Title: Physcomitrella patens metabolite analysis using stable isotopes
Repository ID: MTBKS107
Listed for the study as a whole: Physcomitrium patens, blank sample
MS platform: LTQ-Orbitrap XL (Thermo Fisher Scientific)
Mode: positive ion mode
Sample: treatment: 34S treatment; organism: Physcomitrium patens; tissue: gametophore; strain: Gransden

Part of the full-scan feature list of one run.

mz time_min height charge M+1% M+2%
207.138 21.59 3.4e5 - - -
694.255 21.59 2.9e5 1 21 -
609.166 21.59 2.9e5 - - -
437.181 21.59 2.7e5 - - -
818.262 21.59 2.0e5 - - -
583.187 21.59 1.8e5 - - -
677.229 21.59 1.7e5 - - -
232.118 21.59 1.7e5 - - -
419.170 21.59 1.6e5 - - -
221.138 21.62 8.4e5 1 10 -
287.218 21.62 4.5e5 - - -
249.061 21.62 4.3e5 1 6 -
231.050 21.62 3.6e5 1 9 -
383.191 21.62 3.5e5 - - -
175.133 21.62 3.3e5 - - -
515.124 21.62 2.8e5 1 26 -
361.126 21.62 1.6e5 - - -
203.070 21.62 1.3e5 - - -
289.071 21.65 5.8e5 1 16 -
443.082 21.65 4.4e5 1 16 -
538.140 21.65 4.0e5 1 31 -
745.167 21.65 3.9e5 1 29 -
839.209 21.65 3.3e5 1 38 -
555.135 21.65 3.3e5 1 31 -
307.081 21.65 3.1e5 1 17 -
381.058 21.65 2.7e5 1 17 -
213.039 21.65 2.1e5 - - -
727.156 21.65 1.7e5 - - -
537.124 21.65 1.7e5 1 26 -
667.187 21.65 1.6e5 1 38 -
290.087 21.65 1.4e5 - - -
357.082 21.65 1.3e5 - - -
543.280 21.69 3.2e5 1 35 -
1369.389 21.69 3.1e5 1 76 27
1044.320 21.69 2.5e5 1 54 -
388.160 21.69 2.4e5 1 17 -
287.201 21.69 1.4e5 - - -
712.157 21.69 1.2e5 2 67 -
738.280 21.71 6.3e5 1 47 82
377.181 21.71 5.9e5 - - -
944.819 21.71 2.9e5 2 95 -
739.117 21.71 1.8e5 - - -
418.244 21.71 1.6e5 1 35 -
355.124 21.71 1.2e5 - - -
773.771 21.74 7.0e5 2 86 -
332.197 21.74 2.1e5 - - -
549.697 21.74 1.7e5 2 71 -
597.312 21.74 1.6e5 1 39 -
229.118 21.77 2.9e5 - - -
438.048 21.77 1.4e5 1 27 -
357.215 21.77 1.3e5 - - -
346.203 21.80 2.5e5 - - -
828.276 21.80 2.1e5 1 68 -
346.223 21.80 2.0e5 - - -
1023.461 21.80 1.4e5 1 49 -
288.144 21.82 7.2e5 1 15 -
623.271 21.82 2.2e5 1 38 -
579.301 21.82 2.1e5 1 33 -
669.277 21.82 1.4e5 1 43 -
378.649 21.85 7.8e5 2 41 -
379.647 21.85 5.1e5 2 35 -
386.647 21.85 1.7e5 2 42 -
387.645 21.85 1.7e5 2 32 -
756.291 21.85 1.7e5 1 45 74
401.144 21.90 2.2e5 1 14 -
436.181 21.90 1.9e5 - - -
441.187 21.90 1.3e5 - - -
620.328 21.90 1.3e5 1 24 -
609.256 21.93 2.2e5 1 37 -
639.266 21.93 1.4e5 1 31 -
161.117 21.96 6.3e5 1 8 -
668.265 21.96 1.5e5 - - -
551.197 22.00 2.8e5 - - -
549.202 22.00 2.8e5 - - -
646.203 22.00 2.7e5 1 23 78
653.282 22.00 2.2e5 1 36 -
666.370 22.00 1.8e5 1 38 -
457.207 22.00 1.5e5 - - -
318.155 22.00 1.3e5 - - -
649.251 22.03 6.5e5 1 39 -
404.218 22.03 6.1e5 1 20 -
657.260 22.03 1.5e5 1 29 -
334.186 22.03 1.5e5 - - -
959.378 22.03 1.3e5 1 62 -
1029.419 22.06 4.6e5 1 44 11
143.107 22.06 3.6e5 - - -
463.090 22.06 2.3e5 1 22 -
657.224 22.06 1.7e5 1 30 -
505.276 22.06 1.4e5 - - -
834.361 22.09 8.3e5 1 34 -
460.172 22.09 5.4e5 1 23 -
311.131 22.09 3.4e5 2 27 -
355.139 22.09 3.1e5 1 17 -
454.228 22.09 2.2e5 - - -
447.126 22.09 1.3e5 - - -
1015.440 22.12 5.8e5 1 52 16
373.647 22.12 3.1e5 - - -
854.355 22.12 1.3e5 - - -
744.291 22.15 6.5e5 1 39 60
578.269 22.15 4.3e5 - - -
372.649 22.15 4.1e5 - - -
971.450 22.15 2.1e5 1 60 -
355.124 22.18 7.3e5 1 12 -
456.244 22.18 6.8e5 1 20 -
337.113 22.18 3.5e5 - - -
1045.451 22.18 2.9e5 1 56 16
411.186 22.18 2.8e5 1 21 -
805.372 22.18 2.1e5 1 45 -
449.142 22.18 1.8e5 - - -
822.398 22.18 1.6e5 - - -
1029.456 22.22 1.8e5 - - -
813.160 22.22 1.6e5 - - -
212.165 22.25 5.7e5 - - -
815.355 22.25 5.0e5 1 33 8
403.160 22.25 3.6e5 - - -
395.171 22.25 1.8e5 - - -
622.287 22.25 1.7e5 - - -
656.313 22.28 4.6e5 1 29 -
206.066 22.28 3.5e5 - - -
395.167 22.28 1.7e5 - - -
395.215 22.28 1.7e5 1 20 -
414.165 22.28 1.3e5 - - -
262.129 22.31 7.1e5 1 12 -
377.189 22.31 4.2e5 - - -
470.223 22.31 3.6e5 1 16 -
789.349 22.31 3.4e5 - - -
377.172 22.31 3.2e5 - - -
417.173 22.31 2.4e5 1 24 -
816.335 22.31 1.7e5 2 69 -
811.357 22.31 1.7e5 1 41 -
839.355 22.31 1.6e5 1 34 -
789.309 22.31 1.6e5 - - -
213.039 22.31 1.5e5 - - -
864.407 22.31 1.4e5 1 51 -
377.204 22.31 1.3e5 - - -
341.159 22.34 6.1e5 1 25 -
433.147 22.34 4.0e5 1 20 -
315.180 22.34 3.6e5 - - -
643.244 22.34 3.2e5 1 26 -
843.294 22.34 2.4e5 1 42 -
237.149 22.34 2.0e5 1 17 -
827.332 22.34 1.9e5 1 57 -
127.039 22.34 1.9e5 - - -
187.060 22.34 1.8e5 - - -
1013.428 22.34 1.6e5 2 85 -
455.224 22.34 1.5e5 1 17 -
761.344 22.34 1.3e5 - - -
834.433 22.34 1.2e5 - - -
380.181 22.40 4.7e5 1 23 -
449.111 22.40 3.8e5 1 15 -
388.223 22.40 2.2e5 - - -
333.191 22.40 1.9e5 1 18 -
364.223 22.47 5.6e5 - - -
822.320 22.47 4.2e5 1 45 -
483.223 22.50 3.9e5 1 26 -
439.181 22.50 2.6e5 - - -
637.251 22.50 2.1e5 - - -
518.260 22.50 1.8e5 - - -
456.208 22.50 1.7e5 - - -
465.212 22.50 1.4e5 - - -
403.160 22.54 5.6e5 1 21 -
438.197 22.54 3.7e5 1 21 -
489.197 22.54 3.6e5 1 20 -
421.170 22.54 3.2e5 1 21 -
549.202 22.54 2.1e5 - - -
551.197 22.54 1.9e5 - - -
605.261 22.57 8.8e5 1 38 6
311.124 22.57 2.1e5 - - -
816.664 22.57 1.5e5 - - -
648.266 22.57 1.4e5 1 32 -
410.202 22.60 6.6e5 1 21 -
787.360 22.60 5.6e5 1 39 -
145.122 22.60 5.1e5 - - -
475.218 22.60 4.4e5 1 26 -
804.386 22.60 4.3e5 1 37 -
734.340 22.60 2.8e5 1 36 -
633.256 22.60 2.4e5 1 39 -
266.102 22.60 1.8e5 - - -
445.171 22.64 8.7e5 1 22 -
462.197 22.64 1.6e5 1 21 -
625.343 22.64 1.4e5 1 33 -
644.328 22.64 1.3e5 1 34 -
440.249 22.67 6.9e5 1 23 -
807.406 22.67 5.4e5 - - -
460.172 22.67 5.4e5 1 25 -
129.127 22.67 3.9e5 1 9 -
839.355 22.67 3.8e5 1 40 -
1183.560 22.67 1.9e5 - - -
843.295 22.67 1.8e5 1 34 -
1200.587 22.67 1.7e5 - - -
232.053 22.67 1.5e5 - - -
105.018 22.67 1.3e5 - - -
539.249 22.70 2.1e5 1 29 -
346.213 22.70 1.3e5 - - -
197.117 22.70 1.3e5 - - -
512.203 22.73 1.4e5 1 19 -
342.155 22.76 4.2e5 1 19 -
761.344 22.80 2.6e5 - - -
203.121 22.80 2.5e5 - - -
331.139 22.80 2.4e5 - - -
